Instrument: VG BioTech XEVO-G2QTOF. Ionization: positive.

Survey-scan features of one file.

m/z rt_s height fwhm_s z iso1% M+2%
339.109 182 3.9e2 1 - - -
339.102 182 3.8e2 1 - - -
377.069 183 3.6e2 2 - - -
148.048 183 6.9e2 3 - - -
400.163 183 3.3e2 1 - - -
130.965 183 6.8e2 3 - - -
760.228 183 3.7e2 3 - - -
165.054 183 7.2e2 3 - - -
595.175 183 5.9e2 1 - - -
148.052 183 3.6e2 1 - - -
612.167 183 4.6e2 1 - - -
450.112 184 5.2e2 1 - - -
182.987 184 2.9e2 1 - - -
130.965 184 5.0e2 1 - - -
186.957 184 4.2e2 2 - - -
181.049 185 4.5e2 2 - - -
449.116 185 3.6e2 1 - - -
181.086 185 3.3e2 1 - - -
353.086 186 3.9e2 2 - - -
127.075 186 2.9e2 2 - - -
130.965 186 6.0e2 1 - - -
393.062 186 5.9e2 1 - - -
154.991 186 2.9e2 1 - - -
141.958 186 3.3e2 3 - - -
186.954 187 2.7e2 1 - - -
354.094 187 2.8e2 1 - - -
110.019 188 3.9e2 3 - - -
380.017 188 3.1e2 1 - - -
612.164 189 3.9e2 3 - - -
595.171 189 4.1e2 3 - - -
202.952 189 2.9e2 3 - - -
365.065 190 3.0e2 1 - - -
611.173 190 4.1e2 1 - - -
759.211 190 6.5e2 1 - - -
202.955 191 2.8e2 1 - - -
449.114 191 4.3e2 1 - - -
186.957 191 3.6e2 3 - - -
355.110 191 3.2e2 1 - - -
169.977 191 5.0e2 2 - - -
472.242 191 3.0e2 1 - - -
407.064 192 4.1e2 1 - - -
182.986 192 2.9e2 1 - - -
288.018 192 3.1e2 2 - - -
368.106 193 6.2e2 1 - - -
145.027 193 4.5e2 2 - - -
110.019 193 3.7e2 3 - - -
370.122 193 3.2e2 2 1 17 -
368.112 193 6.1e2 3 - - -
414.177 193 3.2e2 1 - - -
408.081 193 2.8e2 1 - - -
512.034 193 2.8e2 1 - - -
169.977 194 4.7e2 5 - - -
182.987 194 3.1e2 1 - - -
127.075 195 3.8e2 4 - - -
408.185 195 4.2e2 1 - - -
369.110 195 3.4e2 1 - - -
355.107 196 3.2e2 1 - - -
420.188 196 6.8e2 2 - - -
408.182 196 5.5e2 1 - - -
448.217 196 4.5e2 2 - - -
158.002 196 2.9e2 3 - - -
420.185 197 6.3e2 1 1 29 -
110.020 197 4.3e2 3 - - -
374.142 197 3.1e2 1 - - -
182.986 197 3.1e2 1 - - -
186.956 197 3.8e2 4 - - -
374.147 198 4.1e2 2 - - -
171.995 198 3.6e2 1 - - -
141.959 199 3.5e2 1 - - -
128.950 199 5.4e2 7 - - -
395.074 199 6.0e2 3 1 17 -
127.074 199 3.7e2 2 - - -
207.065 200 3.9e2 2 - - -
186.957 200 4.5e2 1 - - -
291.168 200 3.8e2 1 - - -
373.069 201 4.8e2 1 - - -
291.177 201 3.9e2 1 - - -
127.076 201 3.5e2 2 - - -
171.993 201 3.4e2 4 - - -
209.147 203 5.8e2 2 - - -
171.102 203 2.9e2 0 - - -
425.083 204 3.7e2 1 - - -
141.959 204 2.9e2 1 - - -
202.951 204 3.0e2 1 - - -
225.078 204 5.2e2 2 1 8 -
404.154 205 3.4e2 2 - - -
128.954 205 3.2e2 1 - - -
208.069 205 3.7e2 1 - - -
169.971 205 3.1e2 1 - - -
225.073 206 5.3e2 2 - - -
171.990 206 4.0e2 1 - - -
128.948 206 2.9e2 1 - - -
195.064 206 3.1e2 1 - - -
177.051 206 3.0e2 2 - - -
225.077 206 4.1e2 1 - - -
130.966 207 6.1e2 8 - - -
240.161 207 3.9e2 2 - - -
177.055 207 5.3e2 3 1 11 -
158.000 207 3.7e2 1 - - -
186.956 207 5.8e2 1 - - -
111.021 207 4.9e2 1 - - -
149.096 208 3.2e2 1 - - -
189.122 208 3.0e2 1 - - -
182.985 208 3.5e2 5 - - -
189.126 208 3.4e2 2 - - -
208.140 208 2.8e2 2 - - -
202.950 209 2.8e2 3 - - -
141.960 209 3.2e2 1 - - -
215.074 210 4.0e2 2 - - -
182.986 211 2.8e2 2 - - -
215.071 211 5.1e2 1 - - -
171.990 211 3.1e2 1 - - -
207.141 211 3.1e2 1 - - -
171.995 211 2.9e2 2 - - -
237.186 211 6.6e2 2 - - -
237.190 212 3.5e2 1 - - -
186.950 213 4.0e2 1 - - -
186.956 214 3.7e2 3 - - -
171.991 214 2.8e2 1 - - -
153.053 215 4.0e2 1 1 19 -
169.977 215 5.3e2 2 - - -
153.055 215 3.4e2 1 - - -
485.105 215 6.2e2 1 1 16 -
236.185 215 2.9e2 1 - - -
169.973 216 2.8e2 1 - - -
485.096 216 3.0e2 1 - - -
112.017 217 2.8e2 1 - - -
377.112 217 2.8e2 1 - - -
186.959 217 4.0e2 1 - - -
111.018 217 4.2e2 1 - - -
384.225 218 3.5e2 1 - - -
141.090 218 6.6e2 4 - - -
169.977 218 4.9e2 6 - - -
141.093 219 4.8e2 2 - - -
128.950 220 6.0e2 3 - - -
171.991 220 3.2e2 3 - - -
153.126 220 2.8e2 2 - - -
177.055 221 2.8e2 3 - - -
159.043 221 4.2e2 3 - - -
128.951 221 3.3e2 1 - - -
130.966 221 6.5e2 10 - - -
182.985 222 3.3e2 2 - - -
434.197 222 4.5e2 1 - - -
169.976 222 5.4e2 3 - - -
128.955 223 2.8e2 1 - - -
163.042 223 3.6e2 1 - - -
209.154 223 2.8e2 1 - - -
158.002 223 3.3e2 2 - - -
112.019 223 3.4e2 1 - - -
933.257 225 3.8e2 2 - - -
933.271 225 3.9e2 1 - - -
434.147 226 4.0e2 1 - - -
934.266 226 3.3e2 1 - - -
414.161 226 3.3e2 1 - - -
449.110 226 3.7e2 1 - - -
263.149 226 5.4e2 1 - - -
127.039 226 3.1e2 2 - - -
933.277 226 4.0e2 1 1 42 -
417.166 226 3.6e2 2 - - -
413.210 226 3.3e2 1 - - -
259.080 226 5.7e2 2 - - -
145.049 226 4.6e2 2 - - -
163.036 226 3.9e2 1 - - -
225.168 226 3.6e2 1 - - -
97.028 226 3.0e2 2 - - -
167.104 226 2.8e2 2 - - -
435.152 227 4.0e2 2 - - -
171.991 227 3.0e2 4 - - -
217.071 227 4.3e2 3 - - -
241.070 227 2.9e2 2 - - -
171.995 227 2.8e2 1 - - -
295.100 227 6.1e2 1 - - -
449.099 228 3.1e2 1 - - -
448.098 228 5.5e2 1 - - -
413.216 228 3.4e2 2 - - -
217.072 229 2.9e2 0 - - -
154.990 229 3.3e2 1 - - -
412.210 229 4.4e2 2 - - -
182.984 230 2.8e2 1 - - -
112.018 230 4.1e2 1 - - -
128.951 231 4.6e2 5 - - -
153.127 231 3.5e2 2 - - -
163.039 232 4.0e2 2 - - -
186.956 232 4.6e2 4 - - -
648.210 232 7.1e2 1 - - -
123.080 232 3.6e2 3 - - -
648.220 233 5.2e2 1 - - -
175.075 233 3.1e2 1 - - -
225.148 233 3.1e2 2 - - -
111.020 234 7.1e2 5 - - -
182.984 234 3.0e2 1 - - -
440.250 234 2.9e2 1 - - -
345.572 234 2.9e2 1 - - -
467.119 234 2.8e2 1 - - -
325.056 235 3.5e2 2 - - -
186.954 235 3.5e2 2 - - -
433.144 235 3.2e2 3 - - -
305.058 235 3.1e2 2 - - -
412.216 235 3.6e2 1 - - -
301.034 236 4.4e2 1 - - -
412.220 236 3.4e2 1 - - -
163.039 236 2.8e2 1 - - -
649.113 236 4.7e2 2 1 28 -
363.136 237 3.1e2 1 - - -
186.957 237 3.7e2 3 - - -
163.132 237 3.4e2 2 - - -
163.039 237 2.9e2 1 - - -
110.019 238 5.0e2 1 - - -
171.994 238 3.2e2 1 - - -
186.956 239 5.9e2 2 - - -
612.171 239 3.5e2 1 1 22 -
252.085 239 4.5e2 2 - - -
503.189 240 2.9e2 1 - - -
182.984 240 3.9e2 1 - - -
251.174 240 3.0e2 1 - - -
252.090 240 4.8e2 2 - - -
169.087 240 2.8e2 2 - - -
158.003 241 2.8e2 2 - - -
186.961 241 2.9e2 1 - - -
182.984 241 3.0e2 1 - - -
128.951 243 4.2e2 2 - - -
158.003 243 4.0e2 1 - - -
171.995 244 3.3e2 1 - - -
186.957 244 3.8e2 1 - - -
169.977 244 6.7e2 2 - - -
303.049 245 5.2e2 3 - - -
395.334 245 3.1e2 1 - - -
450.119 245 3.1e2 1 - - -
311.237 246 4.3e2 1 - - -
288.065 246 4.2e2 1 - - -
171.994 246 3.1e2 1 - - -
128.951 246 5.5e2 3 - - -
186.955 247 4.4e2 2 - - -
288.060 247 3.5e2 2 - - -
182.984 248 2.8e2 0 - - -
181.123 248 3.0e2 3 - - -
186.956 249 3.9e2 4 - - -
450.121 249 3.4e2 2 - - -
169.980 249 3.1e2 1 - - -
175.148 249 5.0e2 3 - - -
193.160 250 3.0e2 2 - - -
130.966 250 5.5e2 4 - - -
449.122 250 5.4e2 1 - - -
175.151 250 3.1e2 2 - - -
154.991 250 3.5e2 2 - - -
451.113 251 2.8e2 3 - - -
433.123 251 3.2e2 2 - - -
171.992 252 3.4e2 3 - - -
130.964 252 3.7e2 1 - - -
633.123 252 3.5e2 3 - - -
597.171 252 7.3e2 3 - - -
433.122 253 3.2e2 1 - - -
128.947 253 3.8e2 1 - - -
186.958 253 3.8e2 1 - - -
317.065 253 3.1e2 1 - - -
186.955 254 3.6e2 4 - - -
450.118 254 4.9e2 1 - - -
177.054 254 3.8e2 2 - - -
112.018 254 3.3e2 3 - - -
184.987 254 2.8e2 2 - - -
449.103 255 6.8e2 1 - - -
592.285 255 3.5e2 1 - - -
595.172 255 6.1e2 1 - - -
595.154 256 3.1e2 1 - - -
255.154 257 2.9e2 1 - - -
608.295 257 3.1e2 1 - - -
128.951 257 5.4e2 1 - - -
182.985 257 4.0e2 1 - - -
592.291 257 3.9e2 1 1 59 14
255.158 257 5.7e2 1 - - -
209.153 257 3.8e2 2 - - -
583.219 257 3.0e2 2 - - -
209.148 258 3.4e2 2 - - -
610.301 258 2.9e2 2 - - -
163.039 258 2.8e2 4 - - -
141.090 259 4.4e2 2 - - -
169.978 259 4.8e2 1 - - -
186.956 260 4.9e2 4 - - -
169.976 260 4.2e2 1 - - -
254.152 260 6.1e2 1 - - -
130.966 260 6.3e2 6 - - -
141.093 260 5.1e2 1 - - -
236.146 260 4.1e2 2 - - -
169.975 261 3.8e2 2 - - -
186.958 261 3.3e2 1 - - -
112.015 262 3.1e2 2 - - -
487.276 263 3.3e2 1 - - -
585.225 263 5.7e2 1 - - -
169.978 263 4.8e2 2 - - -
130.964 263 3.5e2 0 - - -
186.956 263 5.8e2 2 - - -
158.001 263 2.9e2 2 - - -
626.297 263 2.8e2 2 - - -
585.236 263 5.8e2 1 - - -
112.018 263 4.0e2 4 - - -
209.155 263 4.4e2 1 - - -
197.120 263 2.9e2 1 - - -
469.248 263 3.0e2 1 - - -
133.099 264 3.3e2 1 - - -
133.101 264 3.0e2 1 - - -
182.983 264 3.4e2 1 - - -
182.984 265 2.9e2 2 - - -
141.091 266 4.5e2 2 - - -
186.958 266 3.5e2 2 - - -
209.152 266 4.1e2 1 - - -
186.954 266 3.8e2 3 - - -
112.017 267 3.6e2 3 - - -
158.003 268 3.0e2 2 - - -
169.972 268 4.7e2 1 - - -
186.957 269 4.6e2 1 - - -
133.101 270 3.9e2 1 - - -
130.966 270 4.6e2 1 - - -
141.092 271 2.9e2 2 - - -
119.086 271 2.8e2 1 - - -
135.117 271 4.0e2 3 - - -
577.304 271 3.2e2 2 - - -
594.300 271 3.1e2 1 - - -
576.291 272 6.6e2 0 - - -
411.178 272 2.8e2 1 - - -
175.148 272 5.0e2 2 - - -
576.312 272 6.9e2 1 - - -
212.174 272 3.8e2 1 - - -
567.239 272 3.0e2 1 - - -
128.952 272 3.7e2 1 - - -
233.116 272 2.8e2 1 - - -
110.019 273 5.2e2 4 - - -
551.217 273 3.6e2 1 - - -
182.983 273 2.9e2 1 - - -
212.170 273 2.8e2 1 - - -
549.208 273 3.2e2 1 - - -
574.283 273 3.4e2 1 - - -
551.229 273 3.7e2 3 1 32 -
169.980 273 3.7e2 2 - - -
625.290 274 2.9e2 3 - - -
592.304 274 3.4e2 1 - - -
574.290 274 4.7e2 1 1 28 -
128.953 274 2.8e2 1 - - -
549.215 275 5.9e2 3 - - -
583.231 275 3.4e2 2 - - -
128.950 275 5.2e2 2 - - -
624.286 275 4.5e2 1 - - -
592.286 276 4.2e2 2 - - -
199.986 276 2.8e2 1 - - -
186.955 276 4.1e2 2 - - -
422.201 276 3.3e2 1 1 39 -
583.213 276 3.5e2 1 - - -
404.188 276 3.2e2 0 - - -
422.195 277 5.7e2 1 - - -
422.201 277 5.2e2 1 - - -
610.291 277 6.4e2 3 - - -
236.143 277 4.8e2 1 - - -
592.277 277 3.7e2 2 - - -
130.966 277 5.7e2 6 - - -
592.296 278 4.7e2 1 - - -
186.952 278 5.9e2 1 - - -
592.288 278 4.6e2 1 - - -
169.978 279 5.5e2 4 1 12 -
158.002 279 2.9e2 1 - - -
609.282 279 3.2e2 1 - - -
609.304 279 2.7e2 1 - - -
184.982 279 3.1e2 1 - - -
128.947 279 3.4e2 1 - - -
154.990 279 2.8e2 1 - - -
608.280 280 3.4e2 1 - - -
186.957 280 5.0e2 3 - - -
608.296 281 3.4e2 1 - - -
592.287 281 3.6e2 2 - - -
552.245 282 2.9e2 2 - - -
407.266 282 4.2e2 2 - - -
533.222 283 6.2e2 3 1 49 17
182.983 283 2.9e2 4 - - -
533.210 283 6.2e2 1 - - -
365.140 283 4.0e2 1 - - -
737.331 283 3.8e2 3 1 50 -
453.261 283 3.2e2 1 - - -
169.085 283 3.8e2 2 - - -
552.236 283 3.2e2 1 - - -
125.095 284 3.0e2 4 - - -
143.070 284 2.7e2 4 - - -
457.206 284 4.5e2 1 - - -
110.019 284 5.1e2 2 - - -
169.979 284 3.1e2 2 - - -
439.197 285 3.3e2 1 - - -
110.021 285 5.3e2 1 - - -
457.209 285 4.6e2 2 - - -
191.143 285 6.5e2 2 - - -
471.284 287 3.1e2 1 - - -
141.093 287 2.9e2 1 - - -
489.274 287 2.9e2 1 - - -
569.239 287 6.0e2 2 - - -
608.277 287 3.1e2 3 - - -
151.076 287 4.3e2 1 - - -
187.096 287 3.8e2 3 - - -
570.243 288 3.9e2 2 - - -
489.285 288 3.3e2 2 - - -
158.004 288 3.2e2 2 - - -
453.262 288 7.1e2 3 1 32 -
648.214 288 4.8e2 0 - - -
125.095 288 3.2e2 4 - - -
438.197 288 6.8e2 1 - - -
